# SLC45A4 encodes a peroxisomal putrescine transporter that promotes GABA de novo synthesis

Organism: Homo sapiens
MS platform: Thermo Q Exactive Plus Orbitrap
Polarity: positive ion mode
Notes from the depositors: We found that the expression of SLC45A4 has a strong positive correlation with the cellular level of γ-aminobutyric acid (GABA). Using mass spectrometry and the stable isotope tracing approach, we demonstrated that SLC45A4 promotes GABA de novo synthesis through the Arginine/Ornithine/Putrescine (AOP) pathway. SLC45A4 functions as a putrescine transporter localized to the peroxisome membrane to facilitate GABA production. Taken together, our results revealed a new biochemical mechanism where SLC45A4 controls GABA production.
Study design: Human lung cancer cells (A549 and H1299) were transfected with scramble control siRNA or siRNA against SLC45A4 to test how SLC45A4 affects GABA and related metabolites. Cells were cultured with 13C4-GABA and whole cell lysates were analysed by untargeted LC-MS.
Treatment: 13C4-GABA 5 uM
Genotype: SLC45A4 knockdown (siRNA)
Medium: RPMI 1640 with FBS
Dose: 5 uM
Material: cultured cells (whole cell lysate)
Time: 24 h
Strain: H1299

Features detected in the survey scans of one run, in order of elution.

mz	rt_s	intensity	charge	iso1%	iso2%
706.368	935	3.6e4	-	-	-
85.042	935	3.4e4	-	-	-
247.003	935	1.1e5	1	14	-
618.197	935	3.7e4	-	-	-
706.225	935	3.3e4	-	-	-
617.947	936	5.4e4	-	-	-
114.128	936	3.1e4	-	-	-
426.987	937	1.6e5	1	12	-
338.967	937	1.0e5	-	-	-
166.667	937	3.7e4	-	-	-
705.938	937	3.5e4	-	-	-
85.042	937	3.3e4	-	-	-
420.970	938	9.1e4	-	-	-
202.056	938	3.4e4	-	-	-
177.007	938	4.9e4	-	-	-
116.986	939	3.4e4	-	-	-
85.042	939	3.1e4	-	-	-
225.072	939	5.4e4	-	-	-
706.081	939	3.3e4	-	-	-
175.001	939	4.6e4	-	-	-
147.168	940	1.9e5	-	-	-
201.026	940	6.8e4	-	-	-
242.052	940	3.8e4	-	-	-
218.033	941	1.3e5	-	-	-
158.996	941	6.9e4	-	-	-
297.990	941	3.1e4	-	-	-
184.045	941	9.3e4	-	-	-
260.044	941	5.7e4	-	-	-
203.223	943	1.3e5	-	-	-
129.139	943	1.2e5	-	-	-
90.092	943	1.2e5	-	-	-
322.909	943	5.2e4	-	-	-
166.107	943	4.1e4	-	-	-
219.017	943	3.2e4	-	-	-
85.042	944	3.9e4	-	-	-
259.951	944	4.7e4	-	-	-
117.114	944	4.0e4	-	-	-
281.933	944	3.4e4	-	-	-
139.050	945	9.4e4	-	-	-
196.619	945	4.1e4	-	-	-
266.123	946	3.3e4	-	-	-
252.144	946	5.4e4	-	-	-
128.071	947	3.8e4	-	-	-
478.323	947	6.0e4	1	26	-
184.073	948	1.3e5	-	-	-
193.130	948	1.2e5	-	-	-
234.170	948	7.1e4	-	-	-
206.138	948	9.1e4	-	-	-
239.665	949	9.2e4	-	-	-
297.916	949	3.2e4	-	-	-
174.112	949	3.1e4	-	-	-
85.042	949	3.8e4	-	-	-
131.082	949	3.1e4	-	-	-
306.870	950	4.4e4	-	-	-
327.141	950	3.2e4	-	-	-
183.102	951	3.1e4	-	-	-
235.117	951	3.1e4	-	-	-
146.081	951	6.0e4	-	-	-
248.912	952	3.5e4	-	-	-
117.087	952	3.3e4	-	-	-
262.906	953	2.3e5	-	-	-
382.866	953	3.9e4	-	-	-
353.229	953	3.3e4	-	-	-
85.042	953	4.2e4	-	-	-
180.904	954	6.8e4	-	-	-
240.924	954	6.7e4	-	-	-
204.922	955	4.4e4	-	-	-
175.119	955	1.3e5	-	-	-
156.077	955	1.1e5	-	-	-
134.081	955	9.9e4	-	-	-
284.888	955	9.5e4	-	-	-
246.933	955	8.3e4	-	-	-
300.891	956	6.4e4	-	-	-
310.912	956	3.5e4	-	-	-
340.883	956	5.9e4	-	-	-
85.042	956	4.2e4	-	-	-
85.042	958	4.0e4	-	-	-
271.078	959	3.2e4	-	-	-
186.912	962	1.6e5	-	-	-
220.925	963	1.7e5	-	-	-
85.042	963	4.6e4	-	-	-
714.641	964	4.1e4	-	-	-
714.724	966	5.1e4	-	-	-
779.516	966	3.8e4	-	-	-
714.473	966	3.4e4	3	167	-
779.698	967	4.0e4	-	-	-
714.975	967	3.4e4	-	-	-
85.042	967	4.4e4	-	-	-
714.557	967	4.7e4	-	-	-
779.607	969	3.4e4	-	-	-
242.907	980	9.3e4	-	-	-
124.097	981	3.3e4	-	-	-
85.042	983	4.5e4	-	-	-
422.289	984	4.3e4	-	-	-
188.128	985	4.0e4	-	-	-
286.216	987	1.9e5	-	-	-
272.200	987	8.0e4	-	-	-
114.066	987	3.4e4	-	-	-
350.217	995	4.9e4	-	-	-
85.042	1000	4.4e4	-	-	-
